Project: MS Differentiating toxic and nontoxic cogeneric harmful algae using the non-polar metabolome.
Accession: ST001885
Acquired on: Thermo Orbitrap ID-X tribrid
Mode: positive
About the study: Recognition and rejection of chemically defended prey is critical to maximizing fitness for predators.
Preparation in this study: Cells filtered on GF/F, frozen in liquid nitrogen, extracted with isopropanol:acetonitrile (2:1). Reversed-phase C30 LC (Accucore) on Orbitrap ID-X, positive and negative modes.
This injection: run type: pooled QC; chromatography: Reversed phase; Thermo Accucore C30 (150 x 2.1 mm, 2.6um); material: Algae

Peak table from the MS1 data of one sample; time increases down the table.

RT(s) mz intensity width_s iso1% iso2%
420 832.703 2.9e6 7 57 -
420 1426.371 2.5e6 6 - -
420 992.791 9.8e5 4 55 -
420 915.705 7.0e5 4 85 -
421 910.750 4.0e6 7 60 14
421 796.682 3.9e6 3 57 17
421 712.588 2.6e6 3 42 12
421 1068.820 1.8e6 3 74 -
421 808.703 1.6e6 4 59 30
421 904.760 1.3e6 4 - -
421 1808.555 1.0e6 3 114 -
421 902.781 9.8e5 4 71 -
421 1766.490 9.4e5 3 113 90
421 1573.967 8.2e5 3 108 72
421 929.615 8.0e5 4 83 -
421 695.561 6.4e5 4 58 -
421 952.760 1.7e6 7 - -
421 1431.368 9.8e5 7 - -
421 892.703 8.9e5 3 72 -
421 878.781 7.4e5 4 66 -
421 943.758 7.0e5 6 - -
421 758.630 6.8e5 4 77 -
421 916.797 6.1e5 4 83 -
421 740.619 5.8e5 5 - -
422 924.708 3.6e6 3 67 29
422 917.663 1.6e6 3 54 -
422 940.739 1.1e6 3 - -
422 928.739 9.4e5 3 72 -
422 1077.758 6.5e5 4 73 -
423 954.776 4.3e6 4 76 19
423 884.734 3.6e6 9 63 -
423 858.719 2.9e6 12 63 -
423 982.786 2.9e6 3 80 20
423 991.679 2.5e6 4 68 -
423 957.774 2.3e6 4 - -
423 996.801 2.3e6 3 68 20
423 902.745 9.6e5 7 60 -
423 928.797 7.3e5 7 67 -
423 972.793 6.5e5 5 - -
423 610.613 4.2e6 3 38 -
423 1046.817 3.7e6 4 77 29
423 1070.817 3.4e6 3 74 27
423 990.754 2.3e6 4 - -
423 898.692 1.9e6 4 - -
423 980.792 1.6e6 4 92 -
423 697.718 1.3e6 3 46 -
423 918.719 1.2e6 4 54 -
423 883.701 1.1e6 4 - -
423 882.697 1.0e6 4 - -
423 1158.818 9.7e5 3 75 26
423 876.729 8.8e5 6 - -
423 952.797 8.8e5 4 90 -
423 992.761 8.3e5 3 - -
423 978.812 7.6e5 6 89 -
423 1366.403 7.2e5 3 81 91
423 959.731 6.7e5 4 - -
423 1932.416 6.3e5 2 - -
423 1800.480 6.2e5 2 81 -
423 988.796 5.6e5 4 94 -
424 967.679 3.3e6 4 63 19
424 934.750 2.6e6 12 - -
424 1014.755 2.2e6 4 78 -
424 1606.153 1.8e6 3 99 57
424 954.812 7.9e5 7 62 -
424 742.635 1.5e6 3 54 -
424 711.734 6.0e5 3 - -
425 1050.785 2.1e6 3 75 23
425 920.771 1.8e6 8 - -
425 1056.821 1.7e6 4 64 15
425 784.645 1.5e6 6 58 18
425 1124.834 1.3e6 4 62 -
425 860.733 8.1e5 7 - -
425 1882.574 8.0e5 3 166 -
425 815.675 6.6e5 7 - -
425 888.764 6.0e5 7 - -
425 1030.806 5.8e5 4 82 -
425 1232.886 5.6e5 6 98 -
425 804.672 4.0e6 3 55 18
425 1082.836 3.1e6 7 68 -
425 938.781 1.2e6 6 - -
425 841.632 1.2e6 7 78 -
425 810.661 1.1e6 4 - -
425 716.619 1.1e6 4 52 -
425 536.577 5.9e5 4 - -
426 939.784 1.2e6 7 - -
426 1200.938 1.2e6 3 93 38
426 835.722 7.5e5 8 - -
426 1155.327 3.6e6 4 88 69
426 1506.122 2.5e6 3 118 60
426 973.805 2.2e6 3 40 -
426 893.663 1.8e6 3 56 -
426 760.645 1.3e6 5 - -
426 917.742 1.2e6 5 - -
426 990.797 1.1e6 3 54 -
426 1156.347 9.5e5 4 105 72
426 863.674 8.3e5 8 58 -
426 1169.343 6.5e5 4 104 102
427 943.679 4.4e6 3 76 26
427 966.755 3.1e6 3 60 28
427 959.789 2.7e6 3 44 -
427 1500.390 2.0e6 5 125 -
427 761.649 1.0e6 4 - -
427 1017.695 7.7e5 3 42 -
427 964.797 6.2e5 4 79 -
427 1080.823 6.0e5 8 83 -
427 696.614 5.7e5 3 48 -
427 904.760 3.1e6 4 52 86
427 642.603 2.5e6 3 38 -
427 878.745 2.3e6 4 65 -
427 950.723 1.3e6 4 85 -
427 1082.817 9.6e5 3 73 -
427 647.559 6.4e5 3 - -
427 994.786 6.4e5 2 68 -
427 1001.743 6.2e5 2 - -
427 909.716 6.0e5 3 - -
428 993.694 2.3e6 3 71 32
428 1016.770 1.9e6 3 80 -
428 834.719 1.3e6 9 - -
428 885.716 1.0e6 3 - -
428 859.700 1.0e6 3 - -
428 983.790 8.5e5 3 - -
429 854.745 3.9e6 3 63 22
429 1072.833 3.0e6 4 91 36
429 1958.593 1.5e6 3 95 -
429 921.774 1.4e6 7 - -
429 1341.079 1.2e6 4 80 -
429 1018.864 1.1e6 5 100 -
429 748.645 1.0e6 4 - -
429 1781.366 1.0e6 4 79 70
429 839.686 9.4e5 4 46 -
429 684.614 9.3e5 5 65 -
429 1807.382 8.6e5 5 144 97
429 1032.880 8.2e5 3 - -
429 1957.593 7.1e5 4 - -
429 950.838 7.1e5 3 63 -
429 1440.423 6.6e5 2 131 108
429 948.786 2.3e6 4 60 24
429 1096.852 2.2e6 4 81 -
429 1857.397 8.4e5 4 151 -
429 891.706 8.0e5 6 - -
429 1831.382 7.6e5 4 117 -
429 1299.032 7.2e5 4 63 -
429 1070.836 6.8e5 7 105 -
430 1703.319 2.4e6 3 105 88
430 916.740 1.9e6 2 76 -
430 824.677 1.4e6 5 - -
430 173.449 1.1e6 8 - -
430 595.472 7.5e5 3 - -
430 903.727 7.3e5 5 - -
430 1737.303 5.7e5 3 - -
430 865.632 4.7e6 4 73 16
430 874.692 4.7e6 4 77 17
430 936.765 4.5e6 4 63 -
430 1575.409 3.4e6 4 101 93
430 798.661 2.2e6 4 53 14
430 962.781 1.5e6 4 62 -
430 1734.290 1.2e6 3 105 -
430 982.749 1.2e6 4 59 -
430 718.635 9.5e5 4 - -
430 1760.305 9.2e5 3 149 80
430 928.739 9.0e5 4 86 -
430 1006.843 8.2e5 5 74 -
431 848.677 2.6e6 4 43 -
431 942.754 1.9e6 4 89 -
431 945.610 1.8e6 3 79 -
431 1024.854 1.1e6 3 51 -
431 719.638 8.4e5 3 - -
431 1456.106 7.3e5 3 86 36
431 943.779 6.0e5 4 - -
431 902.721 6.0e5 5 - -
431 1038.870 5.9e5 6 - -
431 1708.275 5.8e5 3 - -
431 928.760 4.5e6 5 65 -
431 916.730 3.4e6 6 41 -
431 980.791 2.4e6 6 61 -
431 746.609 8.1e5 4 55 -
431 977.763 6.1e5 3 - -
431 764.655 5.7e5 3 - -
432 888.765 2.2e6 3 54 -
432 1574.408 2.0e6 5 - -
432 838.750 1.6e6 3 62 -
432 959.731 1.4e6 7 60 -
432 1419.137 1.2e6 4 79 51
432 861.589 8.9e5 3 - -
432 1833.393 6.4e5 6 128 -
432 1034.817 3.9e6 3 85 33
432 1229.345 3.6e6 4 103 103
432 1048.833 3.0e6 3 78 29
432 969.694 2.3e6 3 78 23
432 992.770 1.3e6 3 - -
432 864.765 1.3e6 5 68 -
432 998.817 7.3e5 6 - -
432 933.716 6.8e5 6 - -
433 1042.786 2.7e6 4 65 33
433 926.723 1.2e6 10 90 -
433 1230.366 1.1e6 3 98 72
433 1243.362 9.8e5 4 111 -
433 865.689 7.4e5 4 - -
433 1272.412 6.5e5 3 91 76
434 1019.710 4.0e6 3 74 33
434 1098.849 4.0e6 4 98 39
434 1960.533 3.5e6 4 - -
434 1006.865 9.4e5 4 90 -
434 1445.153 7.4e5 5 109 57
434 1835.410 6.7e5 5 - -
434 1515.444 6.3e5 3 89 -
434 1501.967 6.2e5 6 - -
434 992.849 1.7e6 4 62 21
434 922.771 1.7e6 5 72 -
434 1836.416 1.2e6 3 45 -
434 1885.425 8.4e5 4 112 66
434 917.721 6.9e5 6 60 -
435 843.648 2.1e6 4 67 16
435 906.776 8.3e5 8 - -
435 1860.416 7.1e5 3 - -
435 895.758 6.5e5 3 - -
435 912.765 3.0e6 7 69 -
435 866.724 2.0e6 3 - -
435 813.680 1.9e6 2 - -
435 744.653 1.7e6 3 39 -
435 721.578 1.3e6 4 47 -
435 1588.300 1.0e6 3 46 -
435 772.685 9.3e5 3 47 -
435 825.680 8.2e5 9 - -
435 1562.285 7.3e5 2 - -
435 1708.354 7.0e5 3 - -
435 896.734 5.9e5 2 - -
436 938.781 4.7e6 7 81 24
436 867.648 4.0e6 4 61 -
436 886.750 3.5e6 7 66 -
436 860.734 3.4e6 7 57 -
436 850.692 3.4e6 4 56 23
436 1733.366 2.3e6 3 114 101
436 1759.382 2.2e6 3 128 82
436 900.708 2.0e6 4 74 -
436 1709.364 1.4e6 3 96 65
436 774.661 1.1e6 7 45 -
436 964.797 1.1e6 5 92 -
436 1738.321 9.2e5 3 107 55
436 1683.351 6.9e5 3 95 -
436 369.352 5.7e5 4 - -
436 913.620 5.5e5 2 - -
436 836.734 4.1e6 4 62 -
436 906.812 2.2e6 4 48 19
436 932.828 1.9e6 4 76 -
436 1648.427 1.3e6 6 160 -
436 930.812 1.1e6 5 43 -
436 956.828 1.1e6 6 51 -
436 1812.416 9.8e5 2 - -
436 943.736 9.4e5 6 70 -
436 920.828 8.1e5 5 69 -
436 890.781 7.9e5 6 70 -
436 1407.137 5.5e5 3 70 -
437 762.661 3.7e6 5 50 -
437 856.739 2.4e6 4 55 13
437 1376.952 9.2e5 3 80 -
437 946.843 8.7e5 4 49 -
437 1861.425 6.9e5 6 99 99
437 870.755 1.6e6 3 74 -
437 791.616 1.3e6 3 35 -
437 896.770 8.0e5 6 - -
437 846.755 7.4e5 4 - -
438 1074.848 4.4e6 4 69 32
438 1010.817 4.0e6 5 71 29
438 1018.786 1.8e6 3 93 39
438 1096.852 1.7e6 4 64 24
438 913.711 1.4e6 4 - -
438 968.770 1.4e6 4 - -
438 893.733 1.2e6 3 - -
438 882.755 8.3e5 6 62 -
438 995.710 3.9e6 3 70 32
438 824.713 3.9e6 4 74 22
438 1024.833 2.8e6 5 90 32
438 945.694 2.2e6 4 71 28
438 754.635 1.2e6 4 77 -
438 963.784 7.0e5 4 - -
438 698.629 6.5e5 3 - -
438 1964.478 6.3e5 4 - -
439 838.729 2.9e6 3 51 25
439 492.405 1.7e6 9 - -
439 1045.726 1.7e6 3 71 30
439 1124.864 1.4e6 3 107 35
439 1068.802 1.2e6 2 80 38
439 1006.843 1.1e6 4 49 -
439 720.650 7.0e5 3 40 -
439 1086.818 5.8e5 5 - -
440 1402.968 2.5e6 4 86 45
440 1110.848 2.1e6 3 73 27
440 1347.432 1.2e6 3 51 59
440 737.608 1.2e6 3 46 -
440 1304.385 8.3e5 3 100 102
440 1346.431 7.7e5 3 - -
440 952.739 6.9e5 5 92 -
440 889.769 6.7e5 12 - -
440 895.679 6.6e5 3 - -
440 834.755 6.6e5 3 47 -
440 948.801 3.6e6 5 71 -
440 1303.364 2.9e6 4 112 109
440 838.750 1.1e6 6 - -
440 1317.380 6.5e5 4 130 -
440 1086.848 6.0e5 3 95 -
440 1888.447 6.0e5 3 53 -
441 843.705 7.6e5 6 54 -
441 1838.431 7.3e5 3 - -
441 784.718 6.2e5 3 66 -
441 800.677 1.1e6 6 60 -
441 1811.413 1.1e6 3 156 96
441 1761.396 1.0e6 4 105 -
441 1327.063 8.1e5 5 86 51
441 1785.397 7.6e5 3 123 -
441 815.695 6.6e5 3 - -
441 957.773 5.6e5 3 - -
441 935.653 5.6e5 3 69 -
442 942.755 3.2e6 4 - -
442 876.708 2.4e6 5 55 -
442 869.663 2.2e6 7 79 -
442 479.392 1.3e6 40 - -
442 944.761 1.1e6 4 - -
442 1421.153 1.0e6 4 98 49
442 1511.157 8.6e5 2 - -
442 934.807 6.2e5 6 - -
442 1473.184 1.6e6 4 95 56
443 1447.168 2.6e6 4 99 53
443 1722.446 8.3e5 5 151 -
443 887.732 6.5e5 4 - -
443 872.771 3.4e6 4 52 25
443 882.776 3.1e6 4 61 18
443 793.632 2.6e6 3 65 16
443 816.708 1.5e6 4 66 -
443 913.747 1.0e6 4 - -
443 978.869 7.0e5 3 64 -
443 936.823 5.9e5 3 41 -
444 993.774 4.5e6 3 27 -
444 1043.789 3.8e6 4 39 -
444 978.755 2.5e6 3 57 31
444 971.710 1.4e6 3 45 -
444 1036.833 1.3e6 8 - -
444 906.776 8.8e5 4 47 -
445 845.663 3.2e6 3 46 14
445 868.739 1.9e6 4 - -
445 1405.122 9.9e5 3 94 40
445 1051.852 8.4e5 3 28 -
445 868.721 7.3e5 3 - -
445 918.755 4.4e6 3 82 27
445 1713.396 1.2e6 3 134 101
445 932.771 7.8e5 4 73 -
445 957.795 7.4e5 7 - -
445 1768.368 6.5e5 3 146 -
445 1665.478 6.0e5 2 - -
445 1644.124 5.8e5 4 95 54
445 1687.377 5.6e5 6 - -
445 1431.137 5.6e5 6 95 77
446 1763.412 3.4e6 3 114 74
446 946.786 1.4e6 4 80 -
446 896.770 9.8e5 6 46 -
446 1787.412 2.2e6 4 123 101
446 712.645 2.2e6 5 51 12
446 1377.383 1.9e6 5 - -
446 776.677 1.4e6 7 51 -
446 1737.397 1.1e6 4 121 73
446 1505.016 1.0e6 5 131 63
446 1818.382 8.8e5 5 117 -
446 1378.404 7.8e5 3 136 -
446 811.737 7.3e5 3 - -
447 1813.427 4.3e6 4 109 74
447 852.708 3.1e6 4 48 -
447 1378.383 2.7e6 4 116 66
447 1863.444 2.4e6 3 112 106
447 921.693 9.5e5 4 - -
447 279.159 9.0e5 4 - -
447 1868.401 8.2e5 2 73 -
447 1391.399 6.0e5 4 136 89
447 968.771 3.8e6 4 98 24
447 972.801 3.3e6 4 66 -
447 826.692 3.1e6 4 67 17
447 1837.428 1.7e6 3 168 110
447 866.781 1.6e6 4 64 -
447 997.805 1.5e6 3 - -
447 996.802 1.5e6 4 - -
447 893.800 1.4e6 4 - -
447 988.824 1.1e6 4 - -
447 1037.836 1.1e6 8 - -
447 1050.849 1.1e6 8 - -
447 1002.839 1.1e6 3 - -
447 1811.413 1.0e6 3 160 -
447 1796.464 9.3e5 4 - -
447 1761.397 7.6e5 3 158 -
447 930.746 7.3e5 7 - -
447 782.724 7.0e5 5 - -
447 1421.452 6.1e5 4 116 -
447 1487.200 6.0e5 3 100 91
448 902.723 4.6e6 4 76 16
448 958.786 4.5e6 4 63 -
448 1797.465 2.1e6 3 76 79
448 1381.403 8.9e5 4 - -
448 894.667 8.4e5 5 - -
448 920.761 7.7e5 3 - -
448 956.791 7.4e5 8 - -
449 1068.802 4.0e6 3 75 31
449 1018.786 3.5e6 3 63 -
